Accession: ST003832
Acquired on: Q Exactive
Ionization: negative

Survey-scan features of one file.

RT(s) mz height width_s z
545 461.075 1.2e5 7 -
545 407.045 1.2e5 6 -
545 698.083 1.2e5 7 1
545 576.032 9.7e4 4 -
545 408.048 8.6e4 12 -
545 409.009 7.8e4 6 -
545 453.016 6.9e4 4 -
545 441.089 6.4e4 10 -
545 393.069 6.0e4 4 -
545 465.070 5.9e4 9 -
545 395.054 5.7e4 6 -
545 234.981 5.5e4 4 -
545 345.045 5.3e4 4 -
545 335.009 4.9e4 9 -
545 405.049 4.9e4 7 -
545 331.049 4.7e4 9 -
545 375.019 4.7e4 4 -
545 337.089 4.4e4 10 -
545 402.050 4.4e4 9 -
545 378.074 4.3e4 6 -
546 390.050 2.3e5 7 -
546 361.023 2.3e5 7 1
546 374.054 2.3e5 7 -
546 389.034 1.7e5 6 -
546 479.086 1.0e5 9 -
546 295.068 6.9e4 6 -
546 541.057 4.7e4 15 -
546 119.035 3.9e5 13 -
546 102.020 3.6e5 31 -
546 449.075 2.4e5 7 1
546 124.008 1.7e5 6 -
546 91.022 1.2e5 22 -
546 392.038 1.2e5 16 -
546 421.063 1.1e5 6 -
546 373.058 8.8e4 6 -
546 278.003 8.2e4 6 -
546 391.068 7.8e4 12 -
546 558.063 7.0e4 3 -
546 587.029 7.0e4 15 -
546 381.013 5.3e4 9 -
548 392.052 4.0e5 8 -
548 540.054 4.6e5 14 -
548 349.043 2.5e5 7 -
548 347.027 1.6e5 16 -
548 551.069 1.4e5 4 -
548 251.078 1.3e5 7 -
548 429.049 1.2e5 6 -
548 300.040 1.2e5 10 -
548 360.028 1.1e5 6 -
548 391.054 1.1e5 7 -
548 356.032 1.0e5 6 -
549 522.089 1.8e5 11 -
549 407.064 3.3e5 4 -
549 361.059 2.5e5 4 -
550 519.096 7.7e4 13 1
551 392.065 5.0e5 8 -
551 387.068 2.6e5 4 1
552 390.037 4.9e5 6 -
552 389.054 2.5e5 4 -
553 373.029 1.0e5 12 -
554 350.050 5.5e5 23 -
555 351.094 6.4e4 9 -
555 415.082 4.6e4 16 -
555 117.008 4.7e5 6 -
555 277.057 3.4e5 4 -
555 536.079 3.1e5 4 -
557 372.031 4.4e5 4 -
557 366.041 3.9e5 4 -
557 571.056 3.8e5 22 -
557 389.053 3.4e5 4 -
561 533.060 1.3e5 20 -
561 386.114 8.5e4 33 -
561 352.038 7.2e4 23 -
561 349.043 4.4e5 4 -
561 234.992 4.3e5 20 -
561 381.028 3.1e5 4 -
562 352.043 7.9e4 15 -
562 418.094 7.0e4 13 -
562 577.033 4.7e4 17 -
562 375.014 4.9e5 4 -
564 394.017 1.1e5 23 -
564 557.060 9.8e4 28 -
564 419.010 9.5e4 19 -
564 292.068 4.4e4 22 -
564 73.029 5.7e5 32 -
565 364.042 2.1e5 17 -
565 436.025 7.7e4 28 -
565 551.058 7.5e4 13 1
565 422.101 6.7e4 15 -
565 551.035 5.9e4 28 -
565 362.061 4.7e4 10 -
565 455.086 4.2e5 13 -
565 350.889 3.4e5 4 -
566 351.125 4.4e4 6 -
567 550.061 3.6e5 10 -
567 423.079 2.6e5 4 -
568 390.017 6.9e4 26 -
568 572.059 5.2e4 12 -
568 456.090 4.5e4 15 -
568 361.059 5.3e5 6 -
568 351.227 4.0e5 6 -
568 346.048 2.8e5 12 -
568 543.061 2.7e5 16 -
570 311.063 5.1e5 4 -
570 535.075 5.1e5 29 -
570 375.015 4.0e5 7 -
570 328.060 3.5e5 9 -
571 565.038 1.3e5 25 1
571 454.089 8.5e4 15 -
571 534.080 8.2e4 32 -
571 542.064 8.0e4 29 -
571 421.080 7.1e4 30 -
571 452.981 5.6e4 20 -
571 526.074 4.6e4 7 -
571 348.063 5.9e5 15 -
571 350.063 3.8e5 9 -
573 254.992 4.4e5 9 -
573 362.050 3.2e5 4 -
574 635.148 1.0e5 7 -
574 613.167 1.8e5 4 -
575 315.013 8.3e4 12 -
575 483.113 4.8e4 12 -
575 490.095 4.5e4 10 -
575 481.102 4.0e4 10 -
576 110.025 5.6e5 260 -
576 394.068 4.8e5 13 -
576 396.068 3.7e5 15 -
576 308.081 3.4e5 6 -
576 309.081 2.1e5 7 -
576 321.047 2.0e5 15 -
576 391.010 1.8e5 4 -
577 308.073 5.8e5 12 -
577 272.089 1.4e5 15 -
577 521.133 4.9e4 9 -
577 391.086 4.8e4 12 -
577 665.178 5.1e5 10 1
577 121.030 3.0e5 97 -
577 482.109 2.8e5 13 -
577 359.224 1.8e5 4 -
577 347.028 1.5e5 4 -
578 104.035 5.7e5 15 -
578 390.082 5.4e5 11 -
578 214.049 5.2e5 15 -
578 88.004 4.6e5 52 -
578 408.060 2.8e5 15 1
578 116.983 2.6e5 41 -
578 489.070 1.9e5 18 1
578 383.048 1.6e5 4 -
578 265.020 1.4e5 4 -
578 370.061 1.3e5 4 -
580 201.022 4.9e5 25 -
580 72.993 2.4e5 13 -
580 344.049 1.5e5 7 1
580 556.108 1.1e5 19 1
581 489.143 5.0e4 15 -
581 533.116 4.9e4 18 -
581 142.999 4.8e5 22 -
581 238.979 1.3e5 4 -
581 288.067 1.3e5 4 -
581 233.031 1.3e5 4 -
581 520.080 1.1e5 4 -
581 324.066 1.0e5 4 -
581 376.057 1.0e5 4 -
583 344.061 3.5e5 11 -
583 505.145 5.0e5 8 1
583 78.959 4.6e5 16 -
583 168.028 3.9e5 10 -
583 190.036 3.8e5 28 -
583 255.233 3.6e5 75 -
583 149.046 3.3e5 9 -
583 732.140 3.1e5 18 -
583 242.080 2.8e5 12 -
583 152.012 2.7e5 15 -
583 341.074 1.4e5 6 -
583 245.031 1.3e5 4 -
583 437.074 1.2e5 4 -
583 237.125 1.1e5 4 -
583 345.028 1.1e5 4 -
583 233.156 1.0e5 4 -
584 119.035 4.3e5 13 -
584 147.043 4.2e5 13 -
584 717.193 4.1e5 12 -
584 283.265 1.4e5 16 -
584 320.063 1.2e5 12 -
584 315.082 1.1e5 9 -
584 227.202 9.9e4 4 -
584 409.100 9.1e4 23 -
586 146.000 4.4e5 10 -
586 175.000 3.6e5 10 -
586 322.079 1.4e5 5 -
586 332.063 1.1e5 21 -
586 359.094 9.1e4 18 -
586 688.215 8.5e4 12 -
586 249.025 7.2e4 4 -
587 193.036 3.7e5 15 -
587 355.053 1.3e5 7 -
587 280.036 8.7e4 10 -
587 537.091 8.2e4 4 -
587 225.065 7.5e4 4 -
587 373.059 7.0e4 3 -
587 438.071 6.9e4 19 -
587 246.064 6.6e4 4 -
587 366.069 6.5e4 18 -
587 426.071 6.4e4 4 -
587 358.867 5.8e4 4 -
587 315.069 5.6e4 4 -
588 339.058 4.5e5 19 1
588 318.052 3.1e5 18 -
588 265.057 1.3e5 22 -
589 323.063 4.7e5 28 -
589 146.093 3.3e5 7 -
589 122.985 2.7e5 18 -
589 372.039 1.9e5 13 -
589 113.036 1.9e5 88 -
589 337.042 1.7e5 30 -
589 95.962 1.6e5 7 -
589 167.036 1.5e5 13 -
589 156.031 1.4e5 13 -
589 265.020 1.0e5 6 -
589 137.034 1.0e5 9 -
589 507.080 8.1e4 26 -
589 349.020 6.4e4 3 -
589 454.102 6.2e4 19 -
589 481.082 6.0e4 4 -
589 359.225 6.0e4 4 -
589 350.888 4.9e4 7 -
589 351.232 4.5e4 4 -
589 509.095 4.4e4 3 -
590 261.073 4.8e5 13 -
590 349.043 2.9e5 31 -
590 300.050 2.2e5 14 -
590 157.124 2.2e5 88 -
590 278.999 2.2e5 21 -
590 91.022 1.5e5 79 -
590 96.009 1.4e5 30 -
590 240.052 1.2e5 6 -
590 205.036 1.1e5 13 -
590 382.064 9.7e4 9 -
590 125.025 9.1e4 12 -
590 343.092 7.5e4 6 -
590 331.001 5.2e4 6 -
592 119.035 4.0e5 46 -
592 197.007 2.8e5 27 -
592 130.088 1.3e5 9 -
592 154.015 9.7e4 9 -
592 377.043 8.8e4 22 -
592 397.070 7.2e4 44 -
592 334.126 7.0e4 14 -
592 406.044 5.5e4 4 -
592 279.061 4.6e4 4 -
592 429.049 4.1e4 6 -
593 279.054 1.0e5 10 -
593 262.077 6.3e4 7 -
593 361.023 4.8e5 22 1
593 88.041 2.8e5 12 -
593 129.031 1.6e5 81 -
593 80.965 1.2e5 10 -
593 233.031 1.1e5 10 -
593 261.062 1.1e5 17 -
593 102.020 1.1e5 22 -
593 533.139 7.9e4 9 -
593 131.046 7.8e4 9 -
593 361.059 6.3e4 4 -
593 476.083 6.3e4 10 -
593 228.065 6.1e4 7 -
593 331.031 5.0e4 4 -
593 479.086 4.9e4 4 -
593 303.036 4.4e4 4 -
594 360.027 1.3e5 14 -
595 185.112 9.0e4 7 -
595 112.041 8.7e4 12 -
595 491.129 7.1e4 10 -
596 330.046 1.5e5 13 -
596 308.063 7.4e4 11 -
596 302.052 1.6e5 17 -
596 189.004 1.2e5 15 -
596 212.021 9.0e4 19 -
596 363.058 8.5e4 11 -
596 128.007 7.4e4 10 -
596 367.077 7.4e4 34 -
596 100.988 6.2e4 9 -
596 318.084 5.9e4 7 -
596 309.047 4.8e4 4 -
596 231.051 4.7e4 4 -
596 279.072 4.6e4 6 -
596 338.046 4.2e4 4 -
596 402.050 4.2e4 25 -
596 301.053 4.1e4 4 -
596 317.032 4.0e4 4 -
596 264.161 4.0e4 4 -
598 98.967 1.9e5 78 -
598 348.075 1.7e5 11 -
598 568.131 1.5e5 22 1
598 706.141 1.1e5 7 -
598 530.105 9.8e4 10 1
598 145.051 8.2e4 42 -
598 390.999 6.4e4 7 -
598 180.990 5.8e4 18 -
598 303.055 5.7e4 4 -
598 388.034 5.5e4 12 -
598 230.987 5.3e4 6 -
598 379.070 4.6e4 4 -
598 366.865 4.6e4 4 -
599 460.079 9.8e4 21 -
599 435.079 3.5e5 15 1
599 461.075 2.9e5 13 1
599 175.090 1.8e5 9 -
599 364.070 1.2e5 12 -
599 374.087 6.2e4 25 -
599 353.038 5.7e4 12 -
599 363.074 5.3e4 4 -
599 587.049 4.8e4 4 -
599 572.102 4.8e4 13 -
599 288.976 4.2e4 4 -
599 248.984 4.0e4 7 -
599 453.089 4.0e4 13 -
600 389.034 1.8e5 18 -
600 355.025 4.9e4 7 -
601 550.118 2.6e5 27 1
601 115.040 9.3e4 69 -
601 380.065 5.9e4 15 -
601 141.020 5.5e4 12 -
601 219.034 4.9e4 6 -
601 274.057 4.8e4 7 -
601 465.070 4.2e4 4 -
601 235.046 4.1e4 4 -
602 369.021 9.1e4 10 -
602 343.021 8.0e4 8 -
602 199.171 1.0e5 67 -
602 134.047 8.5e4 9 -
602 203.020 5.7e4 13 -
602 127.040 4.9e4 9 -
602 546.100 4.3e4 4 -
602 218.036 4.3e4 13 -
603 78.959 1.6e5 4 -
603 137.025 7.9e4 15 -
603 527.107 7.6e4 12 -
603 104.036 7.1e4 16 -
603 477.070 6.6e4 19 -
603 126.020 5.9e4 28 -
603 448.104 5.8e4 10 -
603 109.041 5.5e4 16 -
603 345.045 4.6e4 18 -
603 129.092 4.3e4 6 -
605 177.004 2.0e5 52 -
605 191.011 1.8e5 7 -
605 382.081 1.0e5 18 -
605 86.001 1.0e5 16 -
605 378.058 9.4e4 27 -
605 785.126 7.5e4 12 -
605 425.086 7.2e4 18 -
605 147.024 7.1e4 6 -
605 144.031 6.2e4 25 -
605 220.179 5.4e4 4 -
605 385.016 5.3e4 10 -
605 330.981 4.9e4 4 -
605 493.065 4.5e4 13 -
606 71.014 5.4e5 9 -
606 279.054 1.7e5 3 -
606 177.041 1.3e5 66 -
606 134.048 1.2e5 19 -
606 238.979 1.1e5 39 -
606 495.080 1.1e5 18 -
606 205.000 1.0e5 34 -
606 142.051 1.0e5 28 -
606 447.992 9.4e4 13 1
606 93.035 8.6e4 34 -
606 139.004 7.5e4 10 -
606 82.030 7.2e4 66 -
606 76.012 6.9e4 9 -
606 157.087 6.5e4 19 -
606 453.016 5.9e4 33 -
606 147.077 4.6e4 6 -
606 278.003 4.5e4 30 -
606 94.030 4.4e4 15 -
608 307.048 4.8e4 7 -
608 336.047 4.8e4 30 -
608 165.020 2.5e5 451 -
608 376.058 1.6e5 27 -
608 84.009 1.2e5 81 -
608 249.062 1.1e5 19 -
608 624.041 9.9e4 9 -
608 143.072 8.3e4 62 -
608 100.986 7.3e4 25 -
608 248.078 6.2e4 8 -
608 171.103 6.2e4 45 -
608 287.041 5.5e4 8 -
609 267.073 1.5e5 15 -
609 175.089 3.1e5 6 -
609 407.045 1.0e5 22 -
609 346.057 9.8e4 15 -
609 327.034 9.6e4 18 -
609 147.024 9.4e4 10 -
609 259.023 8.9e4 13 -
609 112.999 8.2e4 16 -
609 319.032 6.3e4 7 -
609 602.057 5.6e4 10 -
609 466.003 5.5e4 13 -
609 189.041 5.4e4 6 -
609 640.035 5.3e4 6 -
